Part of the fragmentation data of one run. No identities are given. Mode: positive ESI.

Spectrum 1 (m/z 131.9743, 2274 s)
62.9300 : 2093 | 79.0000 : 309 | 86.0971 : 5297 | 88.0048 : 4057 | 89.0026 : 1310 | 90.9037 : 1642 | 97.0100 : 9999 | 98.0076 : 3208 |
100.0145 : 598 | 100.0248 : 734 | 106.0152 : 2145 | 107.0129 : 1101 | 115.0033 : 306 | 115.9646 : 1861 | 116.9721 : 452 | 117.9601 : 555 |
121.9663 : 2732

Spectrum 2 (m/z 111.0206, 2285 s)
69.0707 : 333 | 78.9950 : 932 | 87.0047 : 379 | 88.0049 : 3225 | 97.0100 : 9999 | 106.0152 : 2768 | 111.0209 : 1305

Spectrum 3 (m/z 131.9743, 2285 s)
62.9300 : 965 | 78.9997 : 442 | 86.0970 : 1947 | 88.0048 : 4340 | 89.0025 : 1348 | 97.0100 : 9999 | 98.0077 : 3713 | 100.0142 : 370 |
106.0152 : 1940 | 107.0130 : 699 | 115.9642 : 1512 | 116.9721 : 301 | 117.9600 : 410 | 121.9662 : 1357 | 122.0195 : 365

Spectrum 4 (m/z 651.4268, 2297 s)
351.1617 : 1421 | 353.1771 : 1478 | 369.1714 : 973 | 371.1878 : 9999 | 651.4269 : 4245

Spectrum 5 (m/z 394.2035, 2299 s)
148.9899 : 305 | 349.1476 : 313 | 351.1596 : 1265 | 353.1781 : 1649 | 369.1731 : 1017 | 371.1879 : 9999 | 377.3273 : 393

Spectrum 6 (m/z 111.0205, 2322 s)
55.0552 : 1992 | 69.0707 : 8656 | 78.9951 : 1028 | 83.0862 : 425 | 87.0046 : 351 | 88.0048 : 4624 | 97.0100 : 9999 | 106.0152 : 1788 |
111.0209 : 2001

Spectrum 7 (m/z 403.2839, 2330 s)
57.0708 : 810 | 61.0293 : 530 | 75.9692 : 310 | 81.0704 : 309 | 129.0183 : 9999 | 139.0023 : 1427 | 145.1013 : 365 | 147.1165 : 341 |
157.0131 : 4199 | 185.0808 : 4404 | 213.0749 : 502 | 217.0349 : 337 | 259.1549 : 891 | 273.0974 : 418 | 293.2274 : 487 | 311.2358 : 605 |
329.1594 : 331 | 403.2841 : 984

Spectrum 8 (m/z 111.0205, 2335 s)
55.0552 : 375 | 69.0707 : 964 | 78.9950 : 699 | 88.0048 : 4751 | 97.0100 : 9999 | 106.0152 : 2058 | 111.0209 : 1369

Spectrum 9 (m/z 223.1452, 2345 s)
57.0708 : 737 | 121.0287 : 9999 | 126.0438 : 539 | 139.0392 : 9286 | 163.0282 : 375 | 207.0543 : 643 | 223.1457 : 2978

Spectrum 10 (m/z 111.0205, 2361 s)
69.0707 : 458 | 78.9950 : 1022 | 78.9997 : 378 | 88.0048 : 4482 | 97.0100 : 9999 | 106.0152 : 2069 | 111.0209 : 1376

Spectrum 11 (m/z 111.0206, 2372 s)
69.0707 : 638 | 78.9950 : 806 | 88.0048 : 4680 | 97.0100 : 9999 | 106.0152 : 2335 | 111.0211 : 1470

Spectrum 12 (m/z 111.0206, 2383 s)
69.0707 : 433 | 78.9950 : 1144 | 78.9996 : 356 | 88.0048 : 4367 | 97.0100 : 9999 | 106.0151 : 2167 | 111.0210 : 1417

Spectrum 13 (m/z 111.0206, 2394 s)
69.0706 : 309 | 78.9950 : 809 | 88.0049 : 3105 | 97.0100 : 9999 | 106.0152 : 2800 | 111.0209 : 1189

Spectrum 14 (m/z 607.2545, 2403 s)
75.9130 : 470 | 92.8585 : 421 | 127.8623 : 468 | 164.9292 : 490 | 199.9834 : 454 | 212.2619 : 432 | 432.9651 : 630 | 446.2100 : 976 |
474.2024 : 950 | 475.0241 : 490 | 519.2367 : 1617 | 547.2285 : 2231 | 579.2590 : 1611 | 607.2549 : 9999

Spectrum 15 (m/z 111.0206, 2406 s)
69.0707 : 322 | 78.9951 : 932 | 88.0048 : 4082 | 97.0100 : 9999 | 106.0152 : 2396 | 111.0209 : 991

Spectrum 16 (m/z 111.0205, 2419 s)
69.0707 : 844 | 78.9950 : 790 | 78.9998 : 315 | 88.0049 : 4135 | 97.0100 : 9999 | 106.0152 : 2198 | 111.0209 : 1185

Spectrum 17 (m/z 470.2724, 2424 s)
63.9270 : 453 | 117.0579 : 956 | 146.0605 : 660 | 147.9339 : 573 | 162.0372 : 7228 | 190.0321 : 9999 | 217.1357 : 568 | 325.2222 : 629 |
470.2717 : 1588

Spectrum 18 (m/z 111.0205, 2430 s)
69.0707 : 436 | 78.9950 : 617 | 78.9997 : 313 | 88.0048 : 3867 | 97.0100 : 9999 | 106.0151 : 1990 | 111.0209 : 1045

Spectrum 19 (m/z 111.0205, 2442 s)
69.0707 : 809 | 78.9951 : 807 | 88.0049 : 3991 | 97.0100 : 9999 | 106.0152 : 1725 | 111.0210 : 1257

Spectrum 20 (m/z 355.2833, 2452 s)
55.0035 : 497 | 57.0708 : 1791 | 67.0552 : 1350 | 71.0864 : 906 | 75.9117 : 601 | 81.0708 : 900 | 85.1018 : 610 | 95.0862 : 1445 |
109.1015 : 1437 | 127.1117 : 796 | 195.0301 : 720 | 245.2268 : 1312 | 263.2363 : 1269 | 276.1565 : 637 | 355.2825 : 9999

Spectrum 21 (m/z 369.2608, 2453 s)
57.0709 : 416 | 62.0696 : 361 | 75.9488 : 465 | 81.0707 : 409 | 203.2102 : 544 | 304.2470 : 488 | 324.3255 : 8359 | 369.2608 : 9999

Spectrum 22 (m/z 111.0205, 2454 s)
69.0706 : 313 | 78.9950 : 600 | 88.0048 : 4382 | 97.0100 : 9999 | 106.0151 : 1876 | 111.0209 : 1009

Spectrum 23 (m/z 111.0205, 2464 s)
69.0708 : 311 | 78.9950 : 564 | 88.0048 : 3305 | 97.0100 : 9999 | 106.0152 : 2428 | 111.0209 : 934

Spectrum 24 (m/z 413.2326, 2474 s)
75.9497 : 478 | 129.1636 : 584 | 170.8456 : 722 | 188.9839 : 1146 | 195.0286 : 715 | 233.0806 : 4892 | 242.0952 : 2174 | 289.1431 : 2052 |
301.1080 : 2180 | 316.8934 : 653 | 382.3580 : 595 | 413.2318 : 9999

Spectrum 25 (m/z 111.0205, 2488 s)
78.9950 : 681 | 88.0049 : 4038 | 97.0100 : 9999 | 106.0152 : 1904 | 111.0208 : 976

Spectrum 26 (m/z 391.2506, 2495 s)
57.0709 : 2257 | 71.0864 : 2001 | 85.0653 : 466 | 85.1018 : 362 | 88.9698 : 929 | 130.9796 : 1005 | 148.9904 : 6948 | 149.0233 : 9999 |
167.0008 : 4826 | 167.0332 : 904 | 279.1246 : 366

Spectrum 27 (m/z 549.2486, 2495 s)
61.0250 : 273 | 61.0278 : 614 | 315.0038 : 245 | 324.9681 : 256 | 405.2109 : 323 | 419.2282 : 412 | 421.2384 : 1343 | 432.2536 : 265 |
433.2016 : 986 | 447.2196 : 456 | 448.2295 : 291 | 461.1975 : 659 | 475.2086 : 333 | 476.2187 : 541 | 493.2577 : 901 | 521.2554 : 2946 |
541.4277 : 293 | 549.2484 : 9999

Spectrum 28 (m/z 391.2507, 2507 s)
57.0708 : 1653 | 71.0864 : 1472 | 88.9699 : 448 | 130.9800 : 708 | 148.9904 : 3977 | 149.0233 : 9999 | 167.0007 : 2219 | 167.0337 : 887

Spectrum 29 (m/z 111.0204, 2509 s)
78.9951 : 653 | 88.0048 : 3994 | 97.0100 : 9999 | 106.0151 : 1915 | 111.0210 : 1162

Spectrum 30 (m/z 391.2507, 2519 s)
57.0709 : 1734 | 71.0864 : 1983 | 130.9801 : 560 | 148.9903 : 1940 | 149.0233 : 9999 | 167.0011 : 1526 | 167.0338 : 1095

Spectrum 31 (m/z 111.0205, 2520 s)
69.0708 : 412 | 78.9951 : 918 | 88.0049 : 4477 | 97.0100 : 9999 | 106.0151 : 1897 | 111.0209 : 1543

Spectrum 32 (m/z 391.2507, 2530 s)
57.0709 : 1837 | 71.0864 : 2154 | 130.9801 : 515 | 148.9906 : 2832 | 149.0233 : 9999 | 167.0013 : 1861 | 167.0341 : 789

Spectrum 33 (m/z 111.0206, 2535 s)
69.0709 : 539 | 78.9951 : 666 | 78.9998 : 351 | 88.0049 : 4382 | 97.0100 : 9999 | 106.0152 : 1627 | 111.0210 : 1493

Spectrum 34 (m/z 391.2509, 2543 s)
57.0709 : 1533 | 71.0863 : 1655 | 88.9697 : 385 | 130.9797 : 579 | 148.9905 : 2746 | 149.0234 : 9999 | 167.0008 : 1720 | 167.0342 : 780

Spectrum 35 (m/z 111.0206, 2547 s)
69.0708 : 458 | 78.9951 : 949 | 88.0048 : 3845 | 97.0100 : 9999 | 106.0152 : 1943 | 111.0208 : 1506

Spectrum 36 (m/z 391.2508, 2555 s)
57.0708 : 1764 | 71.0863 : 2427 | 85.1018 : 380 | 88.9700 : 340 | 89.0603 : 435 | 130.9800 : 451 | 148.9903 : 2893 | 149.0233 : 9999 |
167.0007 : 2097 | 167.0342 : 810

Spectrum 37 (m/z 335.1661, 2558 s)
71.0864 : 749 | 75.9108 : 682 | 92.0101 : 843 | 115.9117 : 654 | 126.9201 : 625 | 149.0232 : 1489 | 224.2622 : 623 | 283.1150 : 685 |
303.2286 : 575 | 303.2625 : 603 | 331.1372 : 1064 | 333.1523 : 2759 | 335.1669 : 9999

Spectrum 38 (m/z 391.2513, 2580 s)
57.0708 : 1368 | 71.0862 : 1465 | 85.1017 : 334 | 89.0604 : 477 | 130.9793 : 512 | 148.9905 : 2300 | 149.0233 : 9999 | 167.0009 : 1231 |
167.0332 : 961 | 391.2519 : 710

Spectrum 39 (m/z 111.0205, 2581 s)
69.0707 : 548 | 78.9951 : 1085 | 88.0049 : 3811 | 97.0100 : 9999 | 106.0151 : 1972 | 111.0208 : 1096

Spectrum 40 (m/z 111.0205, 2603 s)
69.0706 : 385 | 78.9953 : 804 | 88.0049 : 3960 | 97.0100 : 9999 | 106.0152 : 2663 | 111.0209 : 1219

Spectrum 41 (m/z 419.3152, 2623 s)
57.0709 : 6811 | 71.0864 : 9999 | 79.0273 : 481 | 85.1018 : 4209 | 92.0086 : 564 | 95.0862 : 1116 | 113.0966 : 2264 | 149.0234 : 9599 |
271.9450 : 514 | 293.1753 : 658

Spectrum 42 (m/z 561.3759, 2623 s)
59.0500 : 696 | 67.0549 : 470 | 69.0707 : 617 | 81.0705 : 744 | 83.0861 : 478 | 95.0863 : 1138 | 109.1019 : 521 | 137.8460 : 525 |
350.1087 : 493 | 561.3741 : 9999

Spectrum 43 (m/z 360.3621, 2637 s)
58.0661 : 2568 | 76.9221 : 555 | 77.8857 : 585 | 91.0548 : 6611 | 92.0100 : 1097 | 131.9447 : 604 | 170.8517 : 896 | 188.8589 : 701 |
196.9744 : 1545 | 214.9847 : 2002 | 219.9895 : 1100 | 268.2996 : 2580 | 360.3620 : 9999

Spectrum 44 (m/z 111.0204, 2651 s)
78.9951 : 1078 | 78.9997 : 323 | 88.0049 : 3994 | 97.0100 : 9999 | 106.0152 : 2126 | 111.0209 : 1526

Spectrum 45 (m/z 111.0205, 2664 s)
69.0707 : 344 | 78.9951 : 1067 | 88.0049 : 4057 | 97.0100 : 9999 | 106.0152 : 2956 | 111.0210 : 1385

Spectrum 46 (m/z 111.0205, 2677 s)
69.0708 : 454 | 78.9950 : 798 | 88.0049 : 4184 | 97.0100 : 9999 | 106.0153 : 2215 | 111.0209 : 1301

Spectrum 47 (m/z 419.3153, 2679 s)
57.0708 : 5161 | 59.9610 : 418 | 62.0855 : 403 | 71.0864 : 9999 | 85.1019 : 4899 | 96.0486 : 459 | 113.0966 : 1064 | 149.0233 : 8647 |
179.0898 : 486 | 293.1784 : 473

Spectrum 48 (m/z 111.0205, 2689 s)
78.9950 : 632 | 88.0049 : 4316 | 97.0100 : 9999 | 106.0152 : 1853 | 111.0210 : 1000

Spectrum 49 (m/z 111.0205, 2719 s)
78.9951 : 426 | 88.0049 : 4206 | 97.0101 : 9999 | 106.0152 : 1817 | 111.0209 : 754

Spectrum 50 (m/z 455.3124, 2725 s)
65.9940 : 3559 | 75.9134 : 4283 | 75.9331 : 3485 | 92.0121 : 8240 | 135.9684 : 3676 | 272.3333 : 4792 | 329.1731 : 9999 | 389.4467 : 4251

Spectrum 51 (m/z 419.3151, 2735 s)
53.0032 : 329 | 57.0708 : 6386 | 71.0864 : 9999 | 85.1019 : 4716 | 113.0965 : 374 | 149.0234 : 9706 | 167.0343 : 351

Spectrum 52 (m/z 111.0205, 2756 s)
78.9950 : 346 | 88.0049 : 4355 | 97.0100 : 9999 | 106.0151 : 1637 | 111.0210 : 547

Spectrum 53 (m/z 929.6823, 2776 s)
92.0101 : 1009 | 94.9098 : 505 | 165.1786 : 549 | 170.8598 : 578 | 282.0103 : 530 | 469.3288 : 9999 | 483.3449 : 9970 | 885.2697 : 707

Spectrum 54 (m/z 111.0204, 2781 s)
78.9950 : 487 | 87.0046 : 413 | 88.0048 : 4018 | 97.0100 : 9999 | 106.0151 : 1980 | 111.0210 : 1042

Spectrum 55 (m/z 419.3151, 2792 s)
57.0708 : 5688 | 71.0863 : 9999 | 85.1018 : 3513 | 92.0108 : 837 | 113.0957 : 590 | 149.0233 : 8271 | 338.2341 : 680 | 339.4180 : 626

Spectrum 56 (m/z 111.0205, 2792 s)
78.9955 : 560 | 87.0047 : 414 | 88.0049 : 3537 | 97.0100 : 9999 | 106.0153 : 2031 | 111.0210 : 867

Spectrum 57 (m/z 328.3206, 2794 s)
57.0708 : 1089 | 58.0660 : 2280 | 71.0864 : 756 | 104.0710 : 2036 | 328.3202 : 9999

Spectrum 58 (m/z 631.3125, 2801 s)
83.0111 : 1526 | 92.0100 : 179 | 151.0735 : 305 | 151.1096 : 446 | 153.0533 : 242 | 165.0889 : 559 | 179.1048 : 783 | 193.1207 : 273 |
194.1274 : 1300 | 206.9771 : 195 | 209.1154 : 803 | 225.0918 : 2820 | 240.1155 : 444 | 284.1047 : 306 | 285.1137 : 653 | 367.1932 : 597 |
619.4231 : 219 | 631.3126 : 9999

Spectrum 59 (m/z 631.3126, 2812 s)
83.0110 : 1223 | 95.0468 : 140 | 151.0732 : 207 | 151.1100 : 289 | 165.0884 : 622 | 179.1045 : 716 | 194.1275 : 1520 | 209.1152 : 836 |
225.0918 : 2959 | 240.1144 : 250 | 243.1023 : 153 | 284.1054 : 250 | 285.1137 : 594 | 339.1593 : 400 | 367.1908 : 605 | 510.8293 : 156 |
519.1908 : 392 | 631.3124 : 9999

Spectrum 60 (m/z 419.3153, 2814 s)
53.9773 : 432 | 56.9984 : 450 | 57.0709 : 6415 | 71.0863 : 9999 | 85.1019 : 5605 | 113.0958 : 622 | 149.0233 : 9506 | 316.1017 : 675

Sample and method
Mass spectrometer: Q Exactive
Sample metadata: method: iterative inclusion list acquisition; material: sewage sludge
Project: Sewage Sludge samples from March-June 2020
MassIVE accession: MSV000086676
